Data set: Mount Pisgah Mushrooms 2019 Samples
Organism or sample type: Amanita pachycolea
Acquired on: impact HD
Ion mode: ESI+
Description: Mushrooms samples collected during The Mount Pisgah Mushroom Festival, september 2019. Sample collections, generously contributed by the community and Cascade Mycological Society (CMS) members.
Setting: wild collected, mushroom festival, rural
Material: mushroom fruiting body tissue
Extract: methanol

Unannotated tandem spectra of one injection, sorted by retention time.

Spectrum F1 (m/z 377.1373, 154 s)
mass;intensity
102.0255;8.4
169.0456;2.7
170.0521;7.9
172.0656;17.7
173.0653;2.3
198.0466;5.4
200.0610;3.4
216.0603;10.9
243.0715;100.0
244.0743;15.7
245.0782;2.2
359.1259;5.9
377.1356;32.8

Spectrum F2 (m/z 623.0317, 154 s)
mass;intensity
289.9298;6.1
329.9462;4.3
331.9429;10.1
351.9526;6.4
353.9460;4.7
393.9618;18.5
395.9583;4.4
413.9697;10.1
415.9655;12.4
455.9810;13.0
457.9786;4.8
475.9900;15.0
477.9839;28.6
478.9847;3.8
540.0031;87.5
541.0045;9.2
558.0135;26.4
623.0320;100.0

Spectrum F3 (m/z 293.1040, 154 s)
mass;intensity
84.0124;53.6
93.0402;10.0
96.9977;21.2
102.0260;12.9
102.0622;10.1
116.0443;16.3
118.0404;100.0
125.9977;13.1
127.0089;20.9
130.0250;25.7
132.0544;17.1
133.0603;9.5
142.0274;12.5
144.0565;22.7
145.0073;13.8
146.0352;60.7
147.0226;51.9
158.0619;13.1
159.0659;9.4
164.0516;43.3
170.0397;16.3
170.0543;15.5
182.0596;43.0
183.0918;14.8
185.0753;10.9
188.0496;15.2
202.0848;8.9
211.1258;41.2

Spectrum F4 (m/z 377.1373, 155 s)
mass;intensity
102.0253;8.8
170.0525;6.3
172.0664;16.5
173.0691;2.5
198.0468;5.7
200.0624;6.5
216.0595;10.2
243.0715;100.0
244.0750;12.0
359.1254;5.3
377.1371;37.0

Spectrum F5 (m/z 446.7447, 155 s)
mass;intensity
70.0314;17.4
126.0284;8.3
147.0235;4.5
167.0962;7.9
181.0946;43.7
195.0927;35.4
213.1054;37.0
227.0762;8.0
228.0815;5.7
230.1259;4.5
239.0768;9.3
240.0858;5.7
244.1255;14.9
264.1562;5.3
284.0813;4.7
292.1518;35.5
293.1574;5.3
302.1149;3.8
310.1641;8.4
313.1177;9.2
354.1482;9.5
355.1522;3.9
361.2145;13.2
385.1273;11.7
386.1267;3.7
389.2104;100.0
390.2160;24.5
445.1537;5.9

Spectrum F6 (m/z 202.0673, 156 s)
mass;intensity
105.0411;2.2
115.0277;19.4
116.0325;4.3
117.0302;14.3
118.0375;4.0
131.0464;2.3
132.0536;4.8
142.0395;23.6
143.0487;46.1
144.0202;40.0
144.0516;2.6
145.0279;47.1
146.0338;8.8
158.0739;2.1
160.0529;100.0
161.0559;8.4
170.0371;16.9

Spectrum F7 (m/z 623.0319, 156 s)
mass;intensity
289.9311;4.0
331.9439;7.6
351.9527;5.5
393.9631;15.3
413.9703;11.3
415.9670;9.6
455.9838;15.6
475.9902;16.5
477.9853;26.1
540.0036;82.8
541.0071;8.4
558.0158;24.8
623.0308;100.0

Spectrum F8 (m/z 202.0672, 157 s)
mass;intensity
83.0183;5.2
91.0229;10.4
115.0270;35.4
117.0384;15.2
118.0386;16.1
121.0056;5.8
130.0400;17.9
132.0561;13.0
140.0276;9.0
142.0400;47.9
143.0490;48.0
144.0198;49.4
144.0530;12.9
145.0063;5.8
145.0270;58.8
146.0362;8.8
158.0947;11.4
159.0665;5.3
160.0530;100.0
161.0649;6.4
170.0029;5.5
170.0371;48.3
171.0366;5.5
176.9603;7.0

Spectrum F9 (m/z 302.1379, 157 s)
mass;intensity
70.0319;2.7
114.0273;7.2
116.0428;5.0
120.0535;2.1
125.0447;3.0
130.0387;14.7
132.0548;28.8
133.0586;2.2
142.0404;8.8
144.0566;9.6
159.0690;100.0
160.0710;10.3
170.0380;22.1
171.0497;3.1
200.0875;2.2
217.1171;6.3
245.1133;6.5
285.1087;3.6

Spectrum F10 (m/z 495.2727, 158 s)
mass;intensity
70.0310;19.1
116.0447;6.6
126.0282;15.9
130.0219;6.7
161.9995;7.0
177.0112;25.6
181.0942;16.7
186.0868;6.2
195.0934;48.7
213.1055;48.2
216.0609;9.5
230.0763;9.5
230.1232;8.4
244.1238;51.5
292.1525;100.0
293.1541;12.9
310.1649;24.1
340.6825;31.2
341.1835;12.7
345.1380;10.8
346.1405;7.3
361.2165;8.3
389.2109;70.2
390.2128;22.4
458.2729;11.4
486.2675;20.6
492.2406;8.7
493.2105;11.7

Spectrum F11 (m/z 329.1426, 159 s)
mass;intensity
83.0167;5.1
87.0121;8.1
97.0457;20.0
99.0146;6.2
101.0128;12.4
102.0252;3.9
104.9720;3.1
109.0470;5.0
114.9932;3.8
122.0437;4.3
139.0734;5.5
147.0234;48.6
159.0682;3.3
163.0016;3.2
167.0703;18.4
169.0731;5.1
181.0759;5.6
183.0923;79.6
184.0949;7.3
195.0929;4.3
223.1262;4.3
240.0928;4.7
241.0849;25.6
242.0860;4.4
243.0998;10.6
309.1147;5.0
327.1269;49.0
329.1417;100.0

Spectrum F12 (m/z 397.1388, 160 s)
mass;intensity
70.0312;6.2
71.0163;6.7
95.0535;5.5
116.0431;7.7
118.0420;13.8
126.0301;5.5
128.0447;68.0
129.0470;7.4
135.0220;63.6
136.0259;8.4
142.0608;9.4
147.0236;54.5
148.0247;4.8
170.0592;100.0
171.0624;5.8
185.0760;8.5
188.0711;24.4
189.0789;5.1
197.0733;12.9
199.0691;6.0
219.0877;5.8
234.0649;14.1
235.0944;6.4
237.1053;5.5
245.0779;22.9
287.1311;11.9
333.1375;88.6
334.1411;14.5
